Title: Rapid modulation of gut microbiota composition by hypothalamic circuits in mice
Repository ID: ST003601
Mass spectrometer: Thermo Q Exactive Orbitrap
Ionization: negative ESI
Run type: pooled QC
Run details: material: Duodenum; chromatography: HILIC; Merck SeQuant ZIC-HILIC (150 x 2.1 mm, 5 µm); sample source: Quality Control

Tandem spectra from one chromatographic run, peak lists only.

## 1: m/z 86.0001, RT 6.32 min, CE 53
strong (>30%): 86.0002
medium (5-30%): 53.0777 60.0766 68.9674

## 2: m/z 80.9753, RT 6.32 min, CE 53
strong (>30%): 54.7106 54.7669 56.2426 62.2144 73.4803

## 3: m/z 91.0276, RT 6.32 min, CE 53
strong (>30%): 66.0017

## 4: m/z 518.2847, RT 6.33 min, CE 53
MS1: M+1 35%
strong (>30%): 81.9536 518.2872
medium (5-30%): 79.9578 81.9618 82.9615 222.9718
weak (<5%): 89.9387

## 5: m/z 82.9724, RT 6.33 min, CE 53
strong (>30%): 65.7562 69.3209

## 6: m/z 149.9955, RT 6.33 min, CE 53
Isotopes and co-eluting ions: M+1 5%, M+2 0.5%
strong (>30%): 50.3448 54.6804 84.8813 117.0420 125.5927 134.1153

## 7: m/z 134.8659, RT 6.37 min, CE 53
strong (>30%): 92.0263 134.8668
medium (5-30%): 89.0250 91.9928

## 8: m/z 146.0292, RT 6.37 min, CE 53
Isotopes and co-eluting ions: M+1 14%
strong (>30%): 91.9905
medium (5-30%): 65.6727 71.3274 78.6600 105.2019 130.5342 132.1148

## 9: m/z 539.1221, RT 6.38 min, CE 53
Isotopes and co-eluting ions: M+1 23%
strong (>30%): 91.9892 91.9939 107.0513 253.1237 263.7733 297.1152 300.3551 414.2562 449.2602

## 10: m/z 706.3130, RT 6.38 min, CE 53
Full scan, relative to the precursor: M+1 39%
strong (>30%): 79.9578 514.2850
medium (5-30%): 91.9884 104.8476 120.8916 349.0620 510.3794

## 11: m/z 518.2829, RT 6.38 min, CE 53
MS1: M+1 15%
strong (>30%): 81.9536 91.9919 518.2883
medium (5-30%): 79.9581 81.9620 82.9618 108.9778 110.9440 195.0703 267.8915 357.2649 455.5343
weak (<5%): 59.9872

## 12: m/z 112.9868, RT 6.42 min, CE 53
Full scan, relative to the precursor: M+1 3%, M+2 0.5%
strong (>30%): 68.9958
weak (<5%): 112.9871

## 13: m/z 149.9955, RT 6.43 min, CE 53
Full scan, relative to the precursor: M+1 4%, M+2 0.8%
strong (>30%): 50.1026 51.1448 57.5230 63.6681 66.3486 74.2762 74.2856 76.1185 78.3295 78.4891 106.0062 126.0589 146.6618 149.9959

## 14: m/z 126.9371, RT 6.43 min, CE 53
strong (>30%): 82.9467 91.9892
medium (5-30%): 51.3491 52.8639 68.1553 86.5144

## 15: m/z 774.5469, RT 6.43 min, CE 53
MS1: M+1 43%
strong (>30%): 78.9594
medium (5-30%): 91.9889 774.5498
weak (<5%): 62.9642 150.1639

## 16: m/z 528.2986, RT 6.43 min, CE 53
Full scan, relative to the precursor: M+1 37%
strong (>30%): 79.9577 528.3010
medium (5-30%): 80.9657 106.9821
weak (<5%): 94.9305 124.0087 203.1037 322.9024 363.8349 386.3394 446.4133

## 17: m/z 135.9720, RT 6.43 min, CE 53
strong (>30%): 59.0417 74.0216 135.9723
medium (5-30%): 81.8675

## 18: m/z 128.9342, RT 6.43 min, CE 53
strong (>30%): 81.7463 84.9437 99.4071
medium (5-30%): 54.4437 78.7351 95.0734 98.9202

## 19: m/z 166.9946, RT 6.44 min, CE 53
strong (>30%): 68.9959 87.1054 98.0910
medium (5-30%): 57.9710

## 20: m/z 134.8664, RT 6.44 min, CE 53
strong (>30%): 91.9882 91.9945 92.0263 134.8667
medium (5-30%): 65.0146 89.0251

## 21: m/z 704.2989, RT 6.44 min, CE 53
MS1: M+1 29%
strong (>30%): 79.9577 91.9892 514.2870
medium (5-30%): 80.9657 106.9818 165.9118 377.3624

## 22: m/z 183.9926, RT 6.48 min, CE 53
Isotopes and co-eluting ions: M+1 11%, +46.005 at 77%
strong (>30%): 68.9959 69.9993
medium (5-30%): 91.9929 113.9903 163.8320 168.8813

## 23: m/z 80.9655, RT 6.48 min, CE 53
strong (>30%): 80.9657
medium (5-30%): 63.4493 70.2309 72.2635 76.9276

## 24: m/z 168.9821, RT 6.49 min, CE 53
strong (>30%): 80.9656
medium (5-30%): 91.9122 91.9871 91.9933

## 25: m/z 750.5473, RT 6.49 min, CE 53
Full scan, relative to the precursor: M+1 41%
strong (>30%): 78.9594 91.9906
medium (5-30%): 240.1169 750.5548

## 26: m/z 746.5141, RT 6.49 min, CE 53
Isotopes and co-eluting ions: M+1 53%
strong (>30%): 78.9593
medium (5-30%): 59.9981 69.0625 91.9894 133.0764 222.8427 510.0417

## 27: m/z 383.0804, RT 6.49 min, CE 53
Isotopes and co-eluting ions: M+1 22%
strong (>30%): 79.9577 271.8530 303.1237 383.0790

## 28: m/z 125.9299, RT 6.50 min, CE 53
strong (>30%): 59.3375 78.7304 82.5141 91.9913 98.9906 125.9306

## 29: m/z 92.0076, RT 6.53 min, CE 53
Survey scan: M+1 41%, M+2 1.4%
strong (>30%): 50.7172 52.2665 53.3947 71.7614

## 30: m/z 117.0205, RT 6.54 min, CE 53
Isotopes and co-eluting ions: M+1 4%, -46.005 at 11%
strong (>30%): 73.0296 91.9917
medium (5-30%): 59.0138 71.0185 117.0207

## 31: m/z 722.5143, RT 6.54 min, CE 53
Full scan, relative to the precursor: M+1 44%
strong (>30%): 78.9595 722.5164
medium (5-30%): 91.9880 91.9939
weak (<5%): 337.6909

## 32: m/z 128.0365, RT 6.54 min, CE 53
strong (>30%): 55.3621 55.7999 58.4814 71.4946 71.8462 73.6959 78.3647 78.7085 91.9913 95.4878 99.8613 123.5765 125.5911 128.0366

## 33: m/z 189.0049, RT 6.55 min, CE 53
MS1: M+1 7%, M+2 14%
strong (>30%): 59.0138 91.9893 91.9956
medium (5-30%): 52.9811 110.1080 175.1603

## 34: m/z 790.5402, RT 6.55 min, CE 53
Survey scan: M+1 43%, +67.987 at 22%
strong (>30%): 78.9594 91.9894 790.5451
medium (5-30%): 85.8850 91.9956 130.9632 201.8617 202.0578 213.8550 297.2039 550.3123 763.2696 780.3024

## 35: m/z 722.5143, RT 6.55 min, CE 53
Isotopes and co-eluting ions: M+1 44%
strong (>30%): 78.9593 91.9883
medium (5-30%): 91.9946 467.6715 719.1689

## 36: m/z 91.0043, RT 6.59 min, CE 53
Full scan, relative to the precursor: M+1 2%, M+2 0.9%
strong (>30%): 50.0551 55.2892 69.5378 82.0168

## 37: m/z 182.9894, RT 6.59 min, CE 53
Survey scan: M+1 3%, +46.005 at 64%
strong (>30%): 68.9959
medium (5-30%): 112.9871

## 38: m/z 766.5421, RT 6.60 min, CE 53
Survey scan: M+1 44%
strong (>30%): 78.9595
medium (5-30%): 62.9644 283.2644
weak (<5%): 140.0142 192.0763 230.7557 303.2343 323.7215 396.9830 422.7164 563.2540

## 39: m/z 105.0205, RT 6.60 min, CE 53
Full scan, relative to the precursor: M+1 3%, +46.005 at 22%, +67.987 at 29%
strong (>30%): 91.9902 105.0207
medium (5-30%): 59.0137 72.9936 75.0091

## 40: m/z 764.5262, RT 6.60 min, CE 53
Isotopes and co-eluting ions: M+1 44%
strong (>30%): 78.9594 91.9910 764.5292
medium (5-30%): 58.9115 92.0085 115.9647 159.1832 228.8655 309.0604 472.1717 522.8089 675.5591

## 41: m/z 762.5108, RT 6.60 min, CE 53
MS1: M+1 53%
strong (>30%): 78.9594 91.9901 762.5155
medium (5-30%): 125.1163 263.7975 444.3812 654.3483 747.2581

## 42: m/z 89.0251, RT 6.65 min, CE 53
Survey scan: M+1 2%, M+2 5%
strong (>30%): 89.0251
weak (<5%): 59.3919 62.6957 74.8050 87.0095

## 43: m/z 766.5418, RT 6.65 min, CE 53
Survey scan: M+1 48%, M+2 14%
strong (>30%): 78.9594 766.5448
medium (5-30%): 62.9642 91.9897 283.2640
weak (<5%): 59.0138 303.2335 573.6213 634.7675

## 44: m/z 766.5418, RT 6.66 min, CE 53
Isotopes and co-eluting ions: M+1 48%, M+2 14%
strong (>30%): 78.9593 91.9898
medium (5-30%): 58.0054 65.0351 73.9521 107.8762 112.1535 252.2752 408.3399 448.3083 510.9549 573.1309 660.9836

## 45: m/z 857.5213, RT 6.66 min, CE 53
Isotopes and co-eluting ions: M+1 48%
strong (>30%): 78.9593
medium (5-30%): 91.9883 91.9941 255.2340 293.2375 780.2217 857.5256

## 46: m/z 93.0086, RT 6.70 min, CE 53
strong (>30%): 50.9543 53.3632 55.4184 59.7306 69.9965 91.2874 93.0105

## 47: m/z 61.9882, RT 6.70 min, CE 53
strong (>30%): 61.9884

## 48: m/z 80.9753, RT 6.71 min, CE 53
strong (>30%): 53.6537 54.1486 62.1107

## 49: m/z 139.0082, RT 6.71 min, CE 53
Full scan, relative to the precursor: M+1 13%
strong (>30%): 80.9656
medium (5-30%): 50.0845 53.3020 59.1229 63.6311 66.9016 66.9154 75.1646 86.5381 102.7103

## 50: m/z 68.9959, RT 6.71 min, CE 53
strong (>30%): 55.3005 59.9963 67.1223

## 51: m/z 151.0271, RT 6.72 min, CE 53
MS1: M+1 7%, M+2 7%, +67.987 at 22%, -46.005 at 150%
strong (>30%): 91.9874 91.9937 151.0272
medium (5-30%): 70.5575 70.5615 82.2802 111.5286

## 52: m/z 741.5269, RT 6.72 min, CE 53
strong (>30%): 78.9594 91.9885 741.5287
medium (5-30%): 91.9947 172.1603 175.9878 285.2425 536.5804

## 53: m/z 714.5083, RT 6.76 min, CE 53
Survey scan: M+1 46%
strong (>30%): 78.9594 714.5103
medium (5-30%): 62.9640 79.9470 255.2344 262.0779 279.2321 297.6852 329.1846 423.2444 543.5314 588.3591 595.2819
weak (<5%): 101.0098

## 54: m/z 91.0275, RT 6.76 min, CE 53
strong (>30%): 50.9826 53.3101 53.9667 59.6331 65.9793 75.8640

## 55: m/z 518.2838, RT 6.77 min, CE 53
strong (>30%): 81.9536 518.2875
medium (5-30%): 79.9579 82.9616 83.9531 83.9581 91.9925 101.9266 439.9846
weak (<5%): 194.0560 195.9220 222.9941 356.6860 366.3185 371.0186 511.0113

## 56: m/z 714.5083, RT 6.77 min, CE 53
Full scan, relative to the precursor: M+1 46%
strong (>30%): 78.9595
medium (5-30%): 80.9568 244.1627 280.2379 443.9150 504.2711

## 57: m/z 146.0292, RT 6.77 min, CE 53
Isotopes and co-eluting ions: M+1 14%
strong (>30%): 91.9897
medium (5-30%): 51.0209 68.5893 70.0164 72.3001

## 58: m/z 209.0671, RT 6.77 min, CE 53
strong (>30%): 56.8893 65.2322 89.5259 91.9900

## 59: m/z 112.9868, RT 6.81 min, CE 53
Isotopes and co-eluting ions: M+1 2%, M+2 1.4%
strong (>30%): 68.9958
weak (<5%): 112.9870

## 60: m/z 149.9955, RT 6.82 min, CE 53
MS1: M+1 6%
strong (>30%): 91.9883 91.9945 106.0062 149.9959

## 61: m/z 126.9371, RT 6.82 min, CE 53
strong (>30%): 82.9467 91.9882 91.9943
medium (5-30%): 106.0133

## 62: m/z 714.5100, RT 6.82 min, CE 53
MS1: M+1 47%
strong (>30%): 78.9595 91.9920
medium (5-30%): 55.0672 60.0704 86.9319 95.0066 103.0514 107.0048 180.9668 361.9409 522.3458

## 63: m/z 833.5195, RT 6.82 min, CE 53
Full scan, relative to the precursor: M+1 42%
strong (>30%): 78.9594
medium (5-30%): 91.9873 91.9935 255.2341 279.2341 833.5286
weak (<5%): 96.9706 221.0916 263.0819 586.2872 632.3231 637.3749 780.1415

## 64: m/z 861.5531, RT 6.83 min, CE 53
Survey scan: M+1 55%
strong (>30%): 78.9594
medium (5-30%): 96.9706 279.2323 283.2641 861.5564
weak (<5%): 91.9924 152.9961 216.0897 241.0118 350.4131 413.1991 780.2252

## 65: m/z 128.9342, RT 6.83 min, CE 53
strong (>30%): 84.9438 91.9895
medium (5-30%): 110.3744

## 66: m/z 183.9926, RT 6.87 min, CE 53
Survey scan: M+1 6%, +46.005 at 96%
strong (>30%): 68.9958 69.9993
medium (5-30%): 91.9896 92.9772 112.9869 113.9903

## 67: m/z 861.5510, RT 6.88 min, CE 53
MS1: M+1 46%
strong (>30%): 78.9594
medium (5-30%): 91.9886 91.9948 96.9707 279.2342
weak (<5%): 60.8964 122.8612 149.1274 188.0990 271.8141 283.2631

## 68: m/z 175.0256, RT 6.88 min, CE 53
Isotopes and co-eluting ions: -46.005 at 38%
strong (>30%): 60.0722 62.9853 77.9503 93.1131

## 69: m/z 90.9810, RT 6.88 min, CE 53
strong (>30%): 50.8773 51.0184 53.4690 56.9793

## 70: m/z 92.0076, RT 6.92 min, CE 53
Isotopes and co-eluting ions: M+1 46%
strong (>30%): 51.8222 53.3374 55.0777 61.3461 63.4964 64.2304 68.7541 78.8411 82.8288

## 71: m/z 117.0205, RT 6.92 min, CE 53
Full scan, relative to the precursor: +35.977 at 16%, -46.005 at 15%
strong (>30%): 73.0298 91.9918
medium (5-30%): 57.0823 117.0210

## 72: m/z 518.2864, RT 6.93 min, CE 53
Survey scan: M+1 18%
strong (>30%): 81.9536 518.2892
medium (5-30%): 79.9577 81.9612 82.9615 83.9579 108.9780
weak (<5%): 80.9571 80.9656 83.9531 106.9820 126.0044

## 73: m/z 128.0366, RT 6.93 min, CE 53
strong (>30%): 91.9901 128.0365
medium (5-30%): 55.9332

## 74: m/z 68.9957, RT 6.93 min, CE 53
strong (>30%): 50.6380 52.6229 60.0635 62.3632
